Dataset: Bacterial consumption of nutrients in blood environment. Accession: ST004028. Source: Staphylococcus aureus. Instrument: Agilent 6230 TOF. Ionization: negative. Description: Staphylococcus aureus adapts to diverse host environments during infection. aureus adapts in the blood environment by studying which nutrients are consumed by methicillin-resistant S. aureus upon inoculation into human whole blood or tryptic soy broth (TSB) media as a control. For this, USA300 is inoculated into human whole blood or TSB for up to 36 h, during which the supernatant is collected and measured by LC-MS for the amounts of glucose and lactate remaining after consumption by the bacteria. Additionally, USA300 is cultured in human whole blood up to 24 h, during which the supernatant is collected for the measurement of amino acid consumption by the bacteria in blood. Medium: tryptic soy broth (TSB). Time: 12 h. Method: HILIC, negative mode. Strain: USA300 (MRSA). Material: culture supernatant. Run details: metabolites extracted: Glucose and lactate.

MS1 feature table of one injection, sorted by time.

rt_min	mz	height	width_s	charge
0.87	343.020	5.5e3	8	-
0.89	220.767	4.1e4	14	-
0.89	303.885	2.7e4	11	-
0.89	999.920	2.4e4	13	1
0.89	332.009	2.2e4	6	-
0.89	360.007	9.1e3	9	-
0.89	196.983	8.5e3	4	-
0.89	317.997	7.7e3	6	-
0.89	329.990	7.7e3	9	-
0.89	182.994	7.4e3	8	-
0.89	314.996	7.4e3	7	-
0.89	210.989	7.3e3	10	-
0.89	430.056	6.7e3	7	-
0.90	301.887	2.7e4	11	-
0.90	401.785	1.2e4	12	-
0.90	264.948	1.0e4	9	-
0.90	268.739	7.6e3	12	-
0.90	198.814	7.1e3	11	-
0.90	403.783	7.0e3	11	-
0.90	399.788	6.4e3	13	-
0.92	303.680	1.6e4	12	-
0.92	301.682	1.4e4	12	-
0.92	218.788	9.8e3	13	-
0.92	412.004	9.7e3	10	-
0.92	381.011	8.1e3	13	-
0.94	272.933	2.5e4	7	-
0.94	257.732	1.7e4	13	-
0.94	259.730	1.5e4	13	-
0.94	308.910	1.5e4	8	1
0.94	309.987	9.7e3	9	-
0.94	216.791	7.3e3	11	-
0.94	255.735	6.4e3	13	-
0.94	261.728	6.1e3	13	-
0.95	213.784	2.0e4	8	-
0.95	305.678	8.0e3	12	-
0.97	1021.623	6.8e3	11	-
0.97	335.851	6.2e3	8	-
0.97	333.850	5.6e3	7	-
0.99	369.007	2.4e4	9	1
0.99	266.740	8.6e3	16	-
1.00	423.325	2.0e4	4	1
1.00	215.781	1.4e4	14	-
1.02	207.811	4.4e4	6	-
1.02	250.143	3.7e4	4	-
1.02	230.968	1.4e4	10	-
1.02	218.964	9.1e3	12	-
1.02	154.974	9.0e3	16	-
1.02	71.014	8.1e3	5	-
1.02	198.809	6.6e3	10	-
1.02	388.154	6.4e3	5	-
1.02	400.043	6.3e3	6	-
1.02	402.040	6.1e3	4	-
1.02	119.984	6.0e3	4	-
1.04	210.075	3.0e4	5	-
1.04	173.840	2.2e4	10	-
1.04	175.838	1.9e4	8	-
1.04	96.969	1.9e4	8	-
1.04	181.013	1.6e4	7	-
1.04	189.038	1.5e4	5	-
1.04	232.027	1.4e4	4	-
1.04	140.931	1.2e4	23	-
1.04	240.998	8.5e3	7	-
1.04	98.966	7.0e3	5	-
1.04	112.037	6.9e3	9	-
1.04	495.303	5.4e3	8	-
1.05	169.833	3.9e4	8	-
1.05	410.220	3.7e4	5	-
1.05	167.835	2.3e4	10	-
1.05	242.138	2.2e4	4	-
1.05	292.166	2.1e4	4	-
1.05	171.831	2.1e4	9	-
1.05	92.927	1.9e4	15	-
1.05	354.182	1.9e4	4	-
1.05	312.101	1.7e4	4	-
1.05	94.924	1.4e4	13	-
1.05	170.847	8.7e3	8	-
1.05	959.982	7.1e3	31	-
1.07	137.023	3.9e4	4	-
1.07	189.074	3.9e4	9	-
1.07	193.085	1.7e4	5	-
1.07	412.218	1.4e4	4	-
1.09	349.152	3.0e4	4	-
1.09	201.803	2.9e4	21	-
1.09	93.034	2.0e4	4	-
1.09	405.164	1.7e4	4	-
1.09	124.953	8.1e3	10	-
1.10	607.131	3.8e4	6	-
1.10	371.179	3.7e4	4	-
1.10	151.039	3.7e4	5	-
1.10	234.071	1.4e4	4	-
1.10	1056.926	9.3e3	11	-
1.10	163.038	7.9e3	4	-
1.10	121.028	7.8e3	6	-
1.12	188.034	3.8e4	5	-
1.12	204.060	3.7e4	4	-
1.12	186.075	2.7e4	5	-
1.12	271.088	1.6e4	7	-
1.12	100.004	1.3e4	4	-
1.14	288.106	4.3e4	9	-
1.14	190.017	3.9e4	5	-
